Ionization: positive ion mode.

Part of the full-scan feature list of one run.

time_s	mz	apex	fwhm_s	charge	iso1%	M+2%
310	771.150	1.3e3	3	1	41	11
312	433.084	9.7e2	3	1	25	6
313	434.094	2.4e2	4	1	23	-
314	209.150	9.1e1	2	-	-	-
314	353.066	7.1e2	3	-	-	-
315	859.118	1.6e3	3	1	41	15
317	1038.078	1.4e2	4	1	81	-
318	493.072	5.0e3	2	-	-	-
318	985.178	4.2e3	3	1	47	16
318	494.091	3.1e3	3	-	-	-
318	495.108	1.1e3	4	1	20	-
318	331.065	2.0e2	4	-	-	-
318	492.094	1.8e2	4	-	-	-
318	757.136	1.1e2	4	1	37	-
318	829.117	1.1e2	5	1	48	-
319	522.216	9.2e1	6	-	-	-
319	955.168	5.9e2	3	1	45	-
320	463.086	2.5e3	3	-	-	-
320	464.097	7.9e2	3	1	26	-
320	214.174	3.7e2	3	-	-	-
320	845.141	2.7e2	3	1	39	-
321	191.141	9.2e1	3	-	-	-
326	684.137	8.9e1	3	-	-	-
328	685.125	1.2e2	3	-	-	-
328	659.146	1.9e2	3	1	32	-
330	744.155	1.3e2	3	-	-	-
330	831.161	8.4e2	3	1	39	15
331	493.100	8.2e2	4	1	28	7
331	331.066	9.5e1	4	-	-	-
331	771.153	2.2e2	3	-	-	-
331	745.139	2.2e2	4	1	37	-
332	719.159	1.8e3	3	1	35	10
332	689.153	1.4e3	3	1	35	10
332	515.119	5.1e2	3	1	30	-
332	690.156	4.9e2	4	1	28	-
332	754.194	2.2e2	4	1	46	-
332	759.150	1.6e2	3	1	37	35
332	714.147	1.3e2	3	-	-	-
334	801.159	3.6e2	3	-	-	-
334	715.133	1.9e2	3	1	33	-
338	659.148	3.1e2	3	1	33	-
338	468.204	8.8e1	3	-	-	-
338	719.161	2.0e2	4	-	-	-
340	771.185	1.1e2	3	-	-	-
340	801.157	8.1e2	3	1	44	-
340	803.176	1.5e2	3	-	-	-
341	567.127	2.7e2	3	1	29	-
342	741.142	1.8e2	3	1	50	-
343	689.151	1.6e3	3	1	35	9
344	773.199	1.5e2	3	-	-	-
345	771.155	3.8e2	4	1	41	-
347	411.013	3.7e2	4	1	23	-
347	1571.947	1.3e2	3	-	-	-
349	579.092	2.4e2	3	1	26	-
350	557.126	6.4e2	3	1	32	-
362	469.083	1.1e2	3	-	-	-
363	699.138	3.9e2	3	1	37	14
363	631.123	9.0e1	3	-	-	-
364	659.150	2.0e2	3	1	39	-
366	671.153	9.3e1	4	-	-	-
368	689.155	3.6e2	5	1	40	-
374	557.124	1.6e2	4	1	32	-
374	342.293	1.5e2	4	-	-	-
377	287.043	2.2e2	3	-	-	-
377	689.155	2.1e2	3	1	41	-
379	179.140	1.0e2	3	-	-	-
379	430.103	1.5e2	3	1	45	-
379	399.175	1.3e2	3	-	-	-
380	613.110	8.8e1	3	-	-	-
381	669.128	1.4e2	4	-	-	-
384	803.138	9.4e1	3	-	-	-
384	761.167	4.2e3	3	1	37	12
384	557.121	1.8e3	3	1	32	8
384	796.197	8.6e2	3	1	39	13
384	801.153	5.1e2	3	1	41	-
384	1579.295	2.1e2	3	-	-	-
384	873.101	1.9e2	4	1	56	23
384	824.229	1.5e2	3	-	-	-
384	778.168	1.3e2	3	-	-	-
384	556.117	1.1e2	4	-	-	-
384	1539.304	1.0e2	3	-	-	-
384	807.128	9.3e1	2	-	-	-
384	817.128	9.0e1	3	-	-	-
388	419.075	1.7e2	4	-	-	-
414	158.961	1.2e2	97	-	-	-
416	158.960	1.2e2	13	1	10	-
421	599.258	1.4e2	5	-	-	-
422	497.107	1.4e2	3	-	-	-
424	332.067	4.3e2	4	1	18	-
424	714.005	1.4e2	3	1	48	-
426	527.116	5.4e2	4	1	29	-
429	351.194	8.2e2	4	-	-	-
429	301.058	2.5e2	4	1	20	-
429	505.312	1.3e2	3	-	-	-
430	275.183	1.1e3	3	-	-	-
430	710.312	1.0e3	3	1	68	26
430	293.195	8.2e2	5	-	-	-
430	713.319	3.5e2	3	1	39	-
430	276.193	3.3e2	3	-	-	-
430	195.132	3.3e2	4	-	-	-
430	364.114	2.4e2	5	1	27	-
430	352.202	2.3e2	4	-	-	-
430	294.202	2.0e2	4	-	-	-
430	679.387	1.7e2	3	-	-	-
430	383.130	1.5e2	5	-	-	-
430	149.132	1.4e2	4	-	-	-
430	266.052	9.6e1	5	-	-	-
430	385.132	9.5e1	3	-	-	-
430	257.182	9.2e1	3	1	25	-
430	681.366	2.1e2	5	1	44	-
432	497.112	1.1e2	4	1	32	-
440	158.961	1.3e2	16	-	-	-
452	165.127	1.2e2	5	-	-	-
455	683.410	1.4e2	5	-	-	-
456	277.204	4.2e2	5	1	22	-
456	685.394	1.8e2	4	1	42	-
456	385.144	1.3e2	6	-	-	-
456	683.415	1.1e2	5	-	-	-
456	213.143	1.0e2	5	-	-	-
456	366.132	9.9e1	7	1	39	-
456	714.343	7.9e2	5	1	73	25
456	353.209	7.1e2	5	-	-	-
456	295.211	6.5e2	5	1	25	4
456	195.132	4.1e2	5	-	-	-
456	717.351	3.1e2	5	1	42	42
456	354.218	1.8e2	5	-	-	-
456	149.133	1.5e2	5	1	15	-
456	507.330	1.2e2	4	1	38	-
457	266.049	1.2e2	6	-	-	-
457	278.211	8.9e1	4	-	-	-
457	307.073	1.1e2	6	-	-	-
461	180.143	1.4e2	2	-	-	-
461	271.074	1.3e2	4	-	-	-
461	453.248	1.7e2	5	1	28	-
461	279.081	1.4e2	6	-	-	-
462	483.204	3.7e2	5	1	28	-
462	485.211	1.7e2	5	-	-	-
462	238.058	1.4e2	7	-	-	-
462	482.198	6.9e2	4	-	-	-
462	179.135	6.5e2	4	-	-	-
462	161.128	5.2e2	5	-	-	-
462	197.149	2.5e2	5	1	18	-
462	269.074	1.7e2	6	-	-	-
462	180.146	1.5e2	3	-	-	-
463	162.134	1.1e2	5	-	-	-
468	158.961	1.3e2	26	-	-	-
475	549.266	4.2e2	8	1	33	9
475	567.276	2.0e2	7	1	43	-
475	531.264	8.8e1	5	-	-	-
476	638.195	1.1e2	8	-	-	-
476	301.239	1.2e2	8	-	-	-
476	607.266	9.5e1	7	-	-	-
477	550.272	1.5e2	7	-	-	-
477	531.258	1.0e2	4	1	33	-
543	387.154	1.0e3	11	-	-	-
543	790.307	9.4e1	9	-	-	-
543	409.139	2.4e2	12	-	-	-
543	418.199	1.8e2	13	-	-	-
543	404.184	1.5e2	11	1	29	-
544	105.074	1.5e2	12	-	-	-
544	474.217	9.9e1	5	-	-	-
544	433.218	9.2e1	14	1	31	-
544	121.068	9.4e1	12	-	-	-
549	474.212	9.6e1	6	-	-	-
551	432.211	3.1e2	14	1	29	-
551	795.270	8.8e1	11	1	51	-
551	388.162	3.0e2	12	-	-	-
612	337.220	1.5e2	13	1	26	-
613	700.308	1.5e2	4	-	-	-
613	261.214	8.8e1	4	-	-	-
614	353.250	4.9e2	15	1	26	-
614	694.347	2.8e2	15	1	35	-
614	497.278	2.0e2	15	1	32	-
614	730.228	1.5e2	15	1	71	28
614	367.126	9.8e1	13	2	41	-
614	360.294	9.6e1	5	-	-	-
614	659.318	1.9e2	5	-	-	-
615	659.310	1.9e2	15	-	-	-
618	381.243	1.3e2	14	-	-	-
618	404.313	1.1e2	12	-	-	-
621	476.246	4.4e2	29	-	-	-
624	518.286	1.3e3	18	1	32	-
624	520.251	2.9e2	4	-	-	-
624	354.254	9.8e1	5	-	-	-
625	520.243	2.0e2	3	-	-	-
625	659.316	1.5e2	5	1	46	-
625	699.301	4.4e2	15	1	41	-
625	335.242	1.3e2	15	-	-	-
626	367.124	9.2e1	4	-	-	-
628	381.237	9.2e1	5	-	-	-
630	699.303	3.2e2	15	-	-	-
632	335.243	1.7e2	8	1	29	-
632	477.247	1.4e2	13	-	-	-
633	477.253	1.2e2	13	-	-	-
636	335.240	1.2e2	5	-	-	-
642	335.243	1.1e2	5	-	-	-
654	277.204	3.0e2	14	-	-	-
663	487.212	1.2e2	15	-	-	-
663	333.225	5.3e2	15	1	28	-
663	527.203	1.3e2	10	1	31	-
